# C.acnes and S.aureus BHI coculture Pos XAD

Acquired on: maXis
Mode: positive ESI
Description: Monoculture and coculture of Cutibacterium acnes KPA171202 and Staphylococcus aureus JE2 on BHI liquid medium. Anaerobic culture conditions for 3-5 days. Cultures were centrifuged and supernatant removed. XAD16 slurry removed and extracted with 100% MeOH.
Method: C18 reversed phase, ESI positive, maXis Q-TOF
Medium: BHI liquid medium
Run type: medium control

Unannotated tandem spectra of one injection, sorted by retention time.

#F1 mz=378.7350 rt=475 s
major (> 15 %)	176.143 244.128 317.218
minor (≤ 15 %)	120.081 125.070 130.048 147.079 166.091 169.130 177.141 197.129 211.144 224.065 227.101 234.140 245.126 289.224 290.234 318.234 320.096 336.231 377.223

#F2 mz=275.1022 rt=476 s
major (> 15 %)	156.079 184.074 202.086
minor (≤ 15 %)	104.056 118.064 130.065 131.068 133.032 141.069 150.054 154.063 157.079 159.093 165.052 167.069 168.078 169.078 180.040 183.086 185.079 185.113 188.070 195.069 196.077 212.064 213.077 214.091 232.095 240.061 245.052 256.264

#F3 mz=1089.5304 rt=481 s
major (> 15 %)	233.129 261.122 376.184 377.186 454.193 489.266 601.261 602.270 714.344
minor (≤ 15 %)	116.070 183.150 215.137 229.155 234.126 244.093 245.113 262.129 279.133 343.157 344.183 345.179 356.134 374.206 378.191 416.172 426.193 437.183 455.192 507.225 551.274 573.262 583.261 583.322 686.363 715.352 1087.495

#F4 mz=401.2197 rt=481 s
major (> 15 %)	229.152 252.119 268.072 335.150 336.151 363.145 399.186
minor (≤ 15 %)	105.033 124.997 125.094 126.046 155.083 166.123 183.151 184.154 188.145 199.085 206.147 209.072 219.070 219.122 226.123 230.121 230.158 233.126 238.110 250.175 268.144 274.050 283.101 308.096 313.111 337.152 339.205 364.143 382.157

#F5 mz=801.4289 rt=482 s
major (> 15 %)	183.148 211.142 229.154 335.150 336.156 363.142 460.195
minor (≤ 15 %)	120.083 197.126 201.124 212.097 230.113 230.152 244.125 245.111 262.109 264.141 268.071 296.122 307.140 314.184 337.153 345.179 364.148 412.192 439.289 452.211 478.189 483.247 484.244 573.273 799.421

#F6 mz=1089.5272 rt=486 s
major (> 15 %)	233.127 261.122 376.184 377.189 454.193 489.268 601.262 602.261 714.341 715.347
minor (≤ 15 %)	169.074 173.089 211.144 227.102 229.155 230.120 244.133 245.110 262.126 279.130 343.154 344.179 360.194 378.192 383.220 436.183 455.199 573.230 573.266 574.266 593.200 601.198 603.274 638.350 686.350 1089.522

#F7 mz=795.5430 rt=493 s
major (> 15 %)	229.158 795.544
minor (≤ 15 %)	166.086 183.149 199.104 207.107 209.131 227.105 230.102 241.110 244.086 244.133 245.128 253.089 262.116 264.111 266.080 312.180 326.160 326.207 341.184 342.178 343.201 344.170 346.173 360.195 383.214 393.116 489.196 507.269 515.280 538.303 566.340 607.305 793.309 793.352

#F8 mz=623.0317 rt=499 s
major (> 15 %)	393.968 455.986 475.995 477.988 540.005 558.014 623.030
minor (≤ 15 %)	248.982 269.937 287.949 289.944 290.929 329.958 331.953 332.940 349.959 351.961 352.947 371.964 373.965 394.970 395.966 411.977 413.977 415.972 457.985 493.998 541.009 542.007 559.022 621.416

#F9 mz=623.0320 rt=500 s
major (> 15 %)	393.968 415.974 455.987 475.991 477.989 540.005 558.016 623.031
minor (≤ 15 %)	125.993 204.971 269.937 287.949 289.938 290.926 291.936 329.949 331.954 333.943 351.964 353.951 354.948 371.962 391.976 395.964 411.982 413.975 416.963 456.987 457.984 541.008 559.014

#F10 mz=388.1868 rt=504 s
major (> 15 %)	183.092 184.075 229.096
minor (≤ 15 %)	116.073 120.083 130.066 143.073 146.058 168.085 170.057 171.013 185.079 186.080 188.069 194.057 198.076 201.101 214.078 222.135 227.078 230.100 240.069 241.094 255.088 305.119 325.157 338.118 386.228

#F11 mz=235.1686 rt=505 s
major (> 15 %)	164.095 179.104 206.099 235.171
minor (≤ 15 %)	123.041 125.095 128.051 136.059 160.016 169.073 176.080 178.108 180.106 193.129 194.134 207.098 217.188 219.136

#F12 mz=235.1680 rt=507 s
major (> 15 %)	164.093 179.107 180.109 193.136 206.097 235.171
minor (≤ 15 %)	123.032 123.045 128.053 135.119 173.136 176.084 178.113 201.127 205.094 207.107

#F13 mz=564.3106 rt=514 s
major (> 15 %)	120.081 195.113 217.134 229.156 245.113 273.195 281.291 282.280 293.211 299.301 310.307 327.338 342.182 455.261 472.305
minor (≤ 15 %)	101.072 174.129 176.145 203.099 213.081 227.103 247.112 258.100 259.107 267.135 274.203 280.110 283.281 294.206 301.190 314.189 343.181 344.184 427.268 456.262 494.284

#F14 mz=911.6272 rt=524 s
major (> 15 %)	911.626
minor (≤ 15 %)	118.083 136.082 176.143 183.822 185.090 195.091 228.101 229.155 233.125 244.132 245.109 263.141 294.177 312.091 316.159 332.126 337.161 341.102 343.148 344.183 356.155 357.179 360.194 408.173 410.170 504.211 558.265 583.318 613.261 630.231 642.321 672.322 709.347 723.204 908.463

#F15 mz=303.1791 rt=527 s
major (> 15 %)	155.020 171.013 221.101
minor (≤ 15 %)	107.064 121.014 129.114 131.958 137.008 138.983 146.027 153.003 156.994 157.014 161.027 166.087 172.011 173.009 174.060 192.014 203.093 207.118 219.010 227.104 232.048 237.096 238.099 257.128 287.108 301.157

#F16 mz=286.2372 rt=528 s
major (> 15 %)	155.018 171.015
minor (≤ 15 %)	95.086 96.088 116.052 121.013 132.101 137.009 153.004 155.098 155.142 157.013 172.012 173.015 173.126 178.134 202.075 221.100 223.154 251.147 258.102

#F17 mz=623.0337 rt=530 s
major (> 15 %)	393.970 413.978 455.988 475.995 477.987 540.004 558.014 623.031
minor (≤ 15 %)	168.001 229.156 246.917 287.945 289.943 290.929 291.939 292.928 329.956 331.954 333.947 351.959 352.940 353.956 373.963 394.971 395.959 415.974 457.980 478.982 541.008 559.014

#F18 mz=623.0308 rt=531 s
major (> 15 %)	393.969 455.986 475.994 477.991 540.006 541.005 558.015 623.032
minor (≤ 15 %)	204.973 267.941 287.943 289.942 290.930 329.956 331.952 333.945 351.958 352.944 353.953 371.971 391.969 395.958 413.975 415.972 416.954 457.988 478.988 559.024 602.018

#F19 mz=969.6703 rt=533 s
major (> 15 %)	967.466 969.669
minor (≤ 15 %)	116.069 117.093 136.076 140.064 148.077 199.106 211.140 214.123 231.167 295.162 320.133 326.215 344.190 369.203 450.208 488.310 505.234 519.234 519.300 525.195 649.319 923.490

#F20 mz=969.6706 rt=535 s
major (> 15 %)	969.673
minor (≤ 15 %)	111.082 166.088 181.060 183.148 191.097 213.148 226.126 230.121 238.137 244.102 300.118 309.193 353.148 390.170 456.204 459.266 464.247 466.251 480.195 486.154 497.054 586.269 587.545 600.175 601.251 603.147 615.162 623.169 723.223 752.371 923.457 924.474 967.378 967.450 967.669

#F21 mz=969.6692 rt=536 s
major (> 15 %)	969.670
minor (≤ 15 %)	117.090 140.066 151.022 173.127 183.152 208.893 229.154 281.023 281.157 301.151 301.188 320.153 337.805 376.162 390.178 393.189 414.232 440.264 456.816 471.270 487.013 514.029 514.301 519.599 540.226 612.112 644.304 662.405 751.365 780.298 824.908 923.483 924.476 967.478 967.660

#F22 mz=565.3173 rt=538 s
major (> 15 %)	176.141 245.111 246.116 281.294 282.279 283.281 299.305 309.326 310.309 327.333 342.178 455.261
minor (≤ 15 %)	120.078 148.062 167.119 169.129 181.094 182.083 195.112 209.088 217.132 227.102 229.150 260.114 273.193 300.302 306.143 311.311 343.182 344.179 427.270 428.268 453.221 456.268 472.291 555.325

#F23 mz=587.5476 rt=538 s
major (> 15 %)	587.546
minor (≤ 15 %)	103.042 142.072 148.027 169.133 170.060 184.072 194.124 199.082 199.114 207.116 211.107 215.134 229.049 230.134 235.142 239.142 244.130 245.042 247.108 273.159 274.127 286.120 301.243 305.182 305.245 318.150 327.115 332.105 345.074 356.069 376.214 411.268 417.203 584.248 585.313

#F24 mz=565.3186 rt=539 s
major (> 15 %)	176.142 199.106 245.110 281.294 282.278 299.302 309.325 310.309 311.318 327.333 342.179 455.266 472.294
minor (≤ 15 %)	120.083 177.146 195.106 209.094 227.108 230.113 244.139 246.120 261.157 273.123 273.191 283.288 300.307 303.207 314.188 328.340 344.185 358.211 427.268 456.267 486.263 555.333 565.322

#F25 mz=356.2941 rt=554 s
major (> 15 %)	95.080 99.024 101.041 115.056 119.051 120.045 120.079 127.040 133.071 135.034 142.046 147.081 149.064 151.077 154.160 163.074 193.130 197.126 198.075 213.162 222.012 229.060 292.216 312.177

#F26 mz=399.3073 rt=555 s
major (> 15 %)	399.304
minor (≤ 15 %)	115.077 116.036 140.070 165.014 171.021 190.137 238.052 239.077 241.135 242.079 291.168 296.288 336.228 354.185 397.179 397.275

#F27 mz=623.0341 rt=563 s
major (> 15 %)	393.970 455.987 475.995 477.988 540.008 558.016 620.442 623.033
minor (≤ 15 %)	269.935 287.943 289.944 291.939 309.952 331.954 333.947 351.961 352.944 353.956 395.958 413.975 415.970 457.982 478.992 494.008 541.008 559.019 619.442 621.444

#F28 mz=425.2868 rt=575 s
major (> 15 %)	425.285
minor (≤ 15 %)	109.033 112.076 113.046 121.086 123.118 156.067 185.065 195.109 204.086 223.104 226.029 230.075 237.159 241.118 245.088 293.186 364.156 406.183

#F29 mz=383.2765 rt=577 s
major (> 15 %)	126.091 234.108 263.099 291.170 336.222 381.283 383.277
minor (≤ 15 %)	112.077 126.052 140.053 166.080 177.098 180.102 192.099 197.167 206.116 208.099 222.062 222.122 223.066 226.171 235.140 263.133 263.174 264.109 264.151 265.153 269.103 279.163 280.163 291.113 293.168 319.159 320.172 328.277 338.332

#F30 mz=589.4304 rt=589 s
major (> 15 %)	587.546 589.429
minor (≤ 15 %)	197.123 231.142 241.102 245.104 253.159 305.242 336.141 339.105 342.120 362.079 508.256 575.224 587.389 587.445

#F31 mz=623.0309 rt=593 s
major (> 15 %)	393.970 413.977 455.985 475.995 477.989 540.006 558.015 623.033
minor (≤ 15 %)	125.994 204.974 247.928 269.933 274.932 287.944 289.936 290.925 291.936 292.922 311.947 329.956 331.954 333.946 349.964 351.960 353.952 411.983 414.981 415.972 457.980 478.992 541.009 559.019

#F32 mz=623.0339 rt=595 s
major (> 15 %)	393.972 455.984 475.993 477.987 540.006 558.014 623.030
minor (≤ 15 %)	269.938 287.945 289.942 290.925 331.954 333.946 349.969 351.959 352.943 353.956 373.959 413.976 415.975 416.960 457.987 476.994 478.988 496.002 541.008 559.017

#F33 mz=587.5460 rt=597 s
major (> 15 %)	587.550
minor (≤ 15 %)	113.080 132.082 166.085 169.062 184.075 187.148 198.126 217.040 230.096 254.081 259.110 263.138 271.121 281.147 283.174 326.224 330.131 354.192 363.142 388.073 408.193 426.178 499.134 585.303

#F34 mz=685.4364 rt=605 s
major (> 15 %)	685.442
minor (≤ 15 %)	116.073 120.004 154.081 155.088 183.153 188.083 201.142 229.157 245.116 253.152 283.289 309.330 311.127 340.112 346.087 353.116 356.087 360.202 372.157 384.171 411.202 505.234 563.263 682.357 683.370

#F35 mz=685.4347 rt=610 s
major (> 15 %)	685.435
minor (≤ 15 %)	120.082 163.083 203.124 206.098 212.144 227.099 229.155 257.096 259.108 271.158 299.190 300.250 301.161 309.109 338.271 367.151 368.081 369.239 389.166 401.129 403.077 409.229 427.053 431.199 441.205 451.223 486.265 496.180 552.345 555.327 609.390 682.253 683.283

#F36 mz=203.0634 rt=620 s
major (> 15 %)	188.039 203.062
minor (≤ 15 %)	98.062 100.025 112.079 133.079 136.016 136.100 142.082 155.064 158.120 159.086 160.092 163.031 165.069 176.078 201.108

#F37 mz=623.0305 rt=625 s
major (> 15 %)	393.971 455.990 475.993 477.989 540.005 558.017 623.033
minor (≤ 15 %)	186.966 248.977 269.937 274.935 287.949 289.944 290.930 291.938 292.930 309.945 329.961 331.954 333.953 351.959 352.957 353.955 373.966 413.975 414.970 415.976 433.979 457.984 476.994 478.987 493.999 541.011 559.022

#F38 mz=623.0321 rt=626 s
major (> 15 %)	393.969 415.974 455.993 475.990 477.993 540.008 541.009 558.022 623.030
minor (≤ 15 %)	125.993 268.986 269.936 287.944 288.927 289.943 311.941 331.957 332.930 333.952 349.959 351.958 353.953 354.948 371.973 373.957 391.978 394.979 395.966 413.977 457.978 478.985 493.993 496.005 559.016

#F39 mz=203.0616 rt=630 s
major (> 15 %)	203.063
minor (≤ 15 %)	104.055 122.089 124.091 125.087 157.180 158.122 159.100 162.088 162.104 163.033 163.098 169.077 170.080 188.036

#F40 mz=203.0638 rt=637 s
major (> 15 %)	203.066
minor (≤ 15 %)	102.094 136.020 136.066 145.076 146.038 148.085 160.088 163.031 168.072 170.074 174.071 175.131 188.007 188.043 189.048
